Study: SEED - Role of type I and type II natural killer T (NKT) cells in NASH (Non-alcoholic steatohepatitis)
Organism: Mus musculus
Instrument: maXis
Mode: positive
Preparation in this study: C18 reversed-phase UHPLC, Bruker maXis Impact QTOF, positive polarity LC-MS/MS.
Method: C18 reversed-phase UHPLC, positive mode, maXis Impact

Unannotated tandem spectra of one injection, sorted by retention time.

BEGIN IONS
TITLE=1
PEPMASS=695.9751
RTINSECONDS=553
87.0456 100
88.0494 16
117.0916 32
203.1206 16
467.3091 17
649.4130 16
675.4506 32
675.9521 23
END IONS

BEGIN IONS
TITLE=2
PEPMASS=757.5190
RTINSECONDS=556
117.0904 5
175.1310 5
215.1475 2
233.1788 3
389.2512 5
563.3718 3
621.4216 2
727.4718 2
757.5202 100
END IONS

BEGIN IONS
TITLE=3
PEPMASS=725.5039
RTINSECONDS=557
87.0445 30
117.0920 8
175.1329 15
409.2686 12
438.2994 15
496.3328 17
554.3708 9
704.4760 8
704.9860 9
725.4993 100
END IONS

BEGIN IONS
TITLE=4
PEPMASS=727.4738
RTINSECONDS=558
87.0449 13
203.1304 2
496.3253 2
704.4796 2
705.4792 3
724.8194 2
725.1498 6
725.5004 25
725.8354 34
727.4745 100
END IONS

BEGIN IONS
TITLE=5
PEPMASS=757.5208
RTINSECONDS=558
117.0918 3
175.1316 4
186.1248 4
233.1714 4
273.1832 2
389.2507 5
447.2889 2
727.9892 3
756.0039 3
757.5192 100
END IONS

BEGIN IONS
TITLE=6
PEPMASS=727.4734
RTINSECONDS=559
87.0450 13
203.1272 2
704.4655 5
704.9731 4
705.4764 3
724.7961 2
725.1564 4
725.4977 29
725.8334 35
727.4752 100
END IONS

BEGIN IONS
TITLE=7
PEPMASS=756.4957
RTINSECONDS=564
87.0454 10
88.0478 2
175.1265 2
200.1197 2
203.1275 3
229.1444 3
475.2839 2
733.4987 3
754.0189 2
756.4957 100
END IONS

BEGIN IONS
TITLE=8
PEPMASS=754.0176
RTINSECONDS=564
87.0452 100
175.1351 19
200.1218 23
203.1301 47
261.1667 22
417.2472 19
END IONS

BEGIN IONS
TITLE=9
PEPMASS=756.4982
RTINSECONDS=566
87.0450 14
117.0918 2
145.0825 2
200.1209 3
203.1297 2
261.1722 3
533.3358 2
733.5020 5
733.9924 2
756.4955 100
END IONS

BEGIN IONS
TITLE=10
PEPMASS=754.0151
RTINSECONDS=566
87.0451 100
145.0842 14
200.1214 24
203.1251 32
417.2494 13
733.5117 17
733.9919 22
751.4873 15
END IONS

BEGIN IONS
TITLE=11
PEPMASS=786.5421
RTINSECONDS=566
175.1326 3
186.1255 3
447.2951 3
505.3322 4
757.0002 5
783.5460 6
783.8699 6
784.2060 4
784.5638 5
786.5408 100
END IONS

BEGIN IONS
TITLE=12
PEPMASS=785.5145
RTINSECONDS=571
87.0449 19
203.1287 6
443.3108 4
679.4775 3
782.1823 8
782.8636 3
783.1840 10
783.5339 9
783.8672 5
785.5154 100
END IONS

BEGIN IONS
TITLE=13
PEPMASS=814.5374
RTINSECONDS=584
87.0445 14
158.9639 3
175.1394 4
200.1177 3
203.1264 4
261.1685 4
814.5383 100
END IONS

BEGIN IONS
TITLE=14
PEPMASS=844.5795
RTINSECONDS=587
87.0450 8
117.0907 7
157.1216 3
175.1314 5
226.9501 3
233.1745 3
447.2877 6
505.3312 4
621.4104 5
844.5815 100
END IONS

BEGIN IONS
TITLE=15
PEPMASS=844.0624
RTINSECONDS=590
87.0455 24
117.0937 6
145.0857 4
186.1252 4
203.1270 5
447.2949 4
505.3325 4
563.3849 5
841.5736 4
844.0574 100
END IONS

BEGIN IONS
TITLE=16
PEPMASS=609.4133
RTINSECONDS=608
117.0912 11
158.9635 7
162.9956 4
240.9159 4
331.2121 6
505.3347 7
563.3735 5
607.3908 4
609.4130 100
END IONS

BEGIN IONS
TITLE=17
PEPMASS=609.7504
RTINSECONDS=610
186.1249 4
200.9523 5
313.2037 5
389.2558 6
438.2946 4
447.2982 5
467.3072 3
505.3319 5
563.3835 4
609.7478 100
END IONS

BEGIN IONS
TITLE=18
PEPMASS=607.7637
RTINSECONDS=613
380.2460 50
389.2449 78
400.9737 51
409.2666 53
447.2931 100
467.3102 61
505.3380 75
604.4132 54
605.3927 70
605.4300 73
END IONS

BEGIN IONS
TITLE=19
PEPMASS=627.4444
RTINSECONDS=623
90.9775 36
117.0894 27
158.9639 47
216.9213 63
226.9510 100
313.1974 40
389.2531 37
447.2947 51
505.3309 48
563.3733 44
END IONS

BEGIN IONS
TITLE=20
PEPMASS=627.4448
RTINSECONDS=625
117.0889 41
158.9629 53
216.9201 40
226.9505 100
389.2470 46
447.2938 60
467.3144 38
505.3326 50
563.3809 37
622.4211 30
END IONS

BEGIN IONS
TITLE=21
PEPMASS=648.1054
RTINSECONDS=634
158.9639 15
216.9206 8
226.9512 12
409.2657 8
429.2800 6
505.3378 8
563.3798 8
629.0988 7
646.4359 8
648.1079 100
END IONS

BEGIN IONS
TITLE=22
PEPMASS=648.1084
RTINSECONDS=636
158.9646 6
175.1318 6
226.9506 13
243.9411 6
389.2439 5
447.2928 6
467.3069 8
621.4164 7
646.4277 10
648.1050 100
END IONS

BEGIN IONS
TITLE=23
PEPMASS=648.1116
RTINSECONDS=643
226.9491 5
380.2472 4
389.2503 5
409.2652 5
438.7910 5
447.2925 5
505.3370 5
563.3773 4
621.4177 5
648.1096 100
END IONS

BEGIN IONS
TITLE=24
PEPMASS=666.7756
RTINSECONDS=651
87.0446 20
158.9633 70
175.1341 13
226.9504 84
294.9449 11
447.2943 12
496.3308 11
505.3416 13
648.1365 12
666.7755 100
END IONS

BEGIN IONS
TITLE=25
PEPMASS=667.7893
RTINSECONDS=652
87.0443 5
117.0924 7
158.9629 30
226.9504 40
438.2840 6
447.2946 7
505.3335 6
563.3757 5
648.1105 8
667.7876 100
END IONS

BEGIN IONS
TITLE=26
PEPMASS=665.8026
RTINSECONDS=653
87.0451 11
90.9767 14
117.0903 13
158.9639 59
226.9504 100
233.1725 12
447.2912 11
505.3246 9
621.4155 10
663.4238 10
END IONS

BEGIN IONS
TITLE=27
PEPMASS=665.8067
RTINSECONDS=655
158.9639 76
175.1329 38
226.9496 100
380.2456 21
409.2611 19
447.2899 21
495.2637 23
563.3739 27
621.4156 20
663.4271 16
END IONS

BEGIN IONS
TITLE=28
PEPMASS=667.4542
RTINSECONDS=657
158.9636 7
226.9501 19
380.2457 5
389.2506 5
409.2646 5
438.2918 6
447.2895 7
505.3317 5
621.4169 6
667.4559 100
END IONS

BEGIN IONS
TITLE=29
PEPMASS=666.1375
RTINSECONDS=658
158.9637 46
226.9523 100
389.2504 19
409.2650 23
438.2904 32
447.2960 35
505.3362 29
525.3483 19
563.3758 25
621.4157 21
END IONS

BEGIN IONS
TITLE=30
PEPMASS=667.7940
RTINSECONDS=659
158.9641 8
226.9505 14
389.2525 4
409.2660 5
438.2857 4
447.2951 5
467.3076 5
563.3824 5
621.4180 6
667.7921 100
END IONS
